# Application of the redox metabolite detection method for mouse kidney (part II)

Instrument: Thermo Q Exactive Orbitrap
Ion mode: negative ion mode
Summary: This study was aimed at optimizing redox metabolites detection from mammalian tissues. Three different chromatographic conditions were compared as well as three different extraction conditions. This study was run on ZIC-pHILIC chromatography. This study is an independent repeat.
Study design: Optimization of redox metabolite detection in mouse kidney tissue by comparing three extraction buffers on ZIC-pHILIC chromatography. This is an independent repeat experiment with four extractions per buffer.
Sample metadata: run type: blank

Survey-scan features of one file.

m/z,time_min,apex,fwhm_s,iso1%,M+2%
166.023,7.42,5.5e4,54,-,-
167.058,7.42,3.9e4,10,-,-
219.940,7.42,2.7e4,10,-,-
221.182,7.42,2.6e4,6,-,-
360.877,7.42,2.5e4,4,-,-
277.931,7.42,2.5e4,6,-,-
125.900,7.45,5.1e4,9,-,-
362.867,7.45,2.9e4,6,-,-
223.076,7.45,2.4e4,10,-,-
169.087,7.47,5.3e4,39,-,-
146.025,7.47,4.3e4,51,-,-
172.143,7.47,3.9e4,40,-,-
169.135,7.47,3.7e4,7,-,-
170.028,7.47,3.5e4,24,-,-
394.864,7.47,3.4e4,10,-,-
183.103,7.47,3.4e4,18,-,-
110.025,7.47,3.0e4,9,-,-
236.105,7.47,3.0e4,6,-,-
368.870,7.47,2.5e4,6,-,-
88.988,7.47,2.5e4,9,-,-
163.077,7.47,2.5e4,7,-,-
450.818,7.47,2.4e4,10,-,-
175.025,7.50,3.1e4,6,-,-
300.904,7.50,3.0e4,7,-,-
256.891,7.50,2.5e4,7,-,-
260.918,7.50,2.5e4,6,-,-
78.967,7.50,2.4e4,36,-,-
238.870,7.52,4.4e4,6,-,-
111.045,7.52,3.3e4,18,-,-
150.002,7.52,3.2e4,10,-,-
440.861,7.52,2.9e4,7,-,-
141.056,7.52,2.7e4,7,-,-
542.794,7.55,3.1e4,4,-,-
93.018,7.55,3.1e4,7,-,-
464.991,7.55,3.1e4,9,-,-
327.181,7.55,2.7e4,9,-,-
224.166,7.55,2.5e4,9,-,-
354.879,7.55,2.5e4,3,-,-
498.832,7.55,2.5e4,6,-,-
114.936,7.57,5.7e4,12,-,-
223.134,7.57,4.2e4,10,-,-
116.035,7.57,4.0e4,28,-,-
207.012,7.57,3.5e4,9,-,-
277.931,7.57,3.2e4,3,-,-
265.164,7.57,2.6e4,19,-,-
221.182,7.60,3.2e4,9,-,-
175.025,7.60,3.0e4,12,-,-
290.029,7.60,2.6e4,9,-,-
361.871,7.60,2.5e4,6,-,-
262.153,7.60,2.4e4,7,-,-
127.076,7.62,4.6e4,42,-,-
239.129,7.62,2.5e4,6,-,-
199.134,7.62,2.5e4,6,-,-
234.872,7.62,2.5e4,22,-,-
159.066,7.65,5.1e4,30,-,-
253.144,7.65,3.1e4,3,-,-
368.872,7.65,2.4e4,9,-,-
127.897,7.67,4.1e4,21,-,-
99.045,7.67,4.1e4,69,-,-
194.082,7.67,3.9e4,16,-,-
275.935,7.67,3.6e4,14,-,-
133.066,7.67,3.5e4,15,-,-
542.794,7.67,3.4e4,4,-,-
122.025,7.67,2.7e4,7,-,-
137.987,7.70,3.8e4,15,-,-
173.082,7.70,3.1e4,6,-,-
110.025,7.70,3.1e4,18,-,-
161.046,7.70,2.8e4,10,-,-
254.907,7.70,2.5e4,4,-,-
149.061,7.70,2.4e4,12,-,-
149.097,7.72,5.6e4,60,-,-
167.058,7.72,3.3e4,25,-,-
141.056,7.72,2.8e4,12,-,-
239.871,7.72,2.7e4,6,-,-
116.080,7.72,2.6e4,9,-,-
380.906,7.72,2.5e4,6,-,-
239.129,7.72,2.4e4,11,-,-
242.873,7.75,2.8e4,9,-,-
260.918,7.75,2.8e4,21,-,-
191.108,7.75,2.5e4,6,-,-
137.025,7.77,4.8e4,30,-,-
352.894,7.77,3.2e4,18,-,-
193.123,7.77,3.2e4,22,-,-
111.009,7.77,2.9e4,49,-,-
201.113,7.77,2.8e4,13,-,-
236.870,7.77,2.8e4,4,-,-
150.938,7.77,2.5e4,7,-,-
103.040,7.80,4.2e4,6,-,-
187.061,7.80,3.0e4,6,-,-
114.902,7.80,2.9e4,19,-,-
436.829,7.80,2.5e4,21,-,-
394.864,7.80,2.4e4,4,-,-
267.066,7.80,2.4e4,3,-,-
242.961,7.80,2.4e4,10,-,-
113.024,7.82,4.2e4,30,-,-
377.983,7.82,2.6e4,13,-,-
300.911,7.82,2.5e4,6,-,-
172.917,7.82,2.4e4,7,-,-
250.037,7.82,2.4e4,4,-,-
156.952,7.85,3.2e4,15,-,-
